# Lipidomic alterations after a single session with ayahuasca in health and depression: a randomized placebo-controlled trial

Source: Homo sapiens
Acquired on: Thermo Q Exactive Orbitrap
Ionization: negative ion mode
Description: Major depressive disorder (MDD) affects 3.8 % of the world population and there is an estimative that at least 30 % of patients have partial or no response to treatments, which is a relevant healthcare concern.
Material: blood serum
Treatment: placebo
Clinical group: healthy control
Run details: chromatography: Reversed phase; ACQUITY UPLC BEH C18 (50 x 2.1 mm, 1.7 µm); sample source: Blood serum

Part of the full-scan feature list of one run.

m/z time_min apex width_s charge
143.035 0.76 8.7e4 8 -
261.134 0.76 8.4e4 11 -
221.067 0.76 8.1e4 13 -
269.139 0.76 8.0e4 7 -
168.030 0.76 7.9e4 51 -
415.197 0.76 7.7e4 9 -
154.919 0.77 4.4e5 4 -
201.113 0.77 4.1e5 6 -
173.045 0.77 4.1e5 4 -
135.895 0.77 3.9e5 4 -
189.040 0.77 3.8e5 4 -
165.019 0.77 3.7e5 5 -
147.030 0.77 3.6e5 5 -
171.832 0.77 3.5e5 4 -
425.053 0.77 3.4e5 5 -
231.087 0.77 3.3e5 4 -
132.954 0.77 3.2e5 4 -
272.795 0.77 3.1e5 3 -
203.056 0.77 3.0e5 4 -
144.870 0.77 2.9e5 3 -
328.756 0.77 2.7e5 4 -
201.077 0.77 2.6e5 4 -
234.859 0.77 2.6e5 4 -
202.997 0.77 2.6e5 7 -
161.045 0.77 2.6e5 5 -
191.056 0.77 2.6e5 4 -
129.019 0.77 2.5e5 7 -
219.087 0.77 2.4e5 4 -
384.718 0.77 2.4e5 4 -
336.899 0.77 2.2e5 4 -
281.973 0.77 2.2e5 6 -
154.881 0.77 2.1e5 4 -
217.108 0.77 2.1e5 4 -
217.072 0.77 2.0e5 4 -
188.006 0.77 2.0e5 4 -
427.050 0.77 2.0e5 5 -
273.098 0.77 2.0e5 4 -
146.867 0.77 1.9e5 3 -
244.965 0.77 1.9e5 4 -
243.087 0.77 1.9e5 4 -
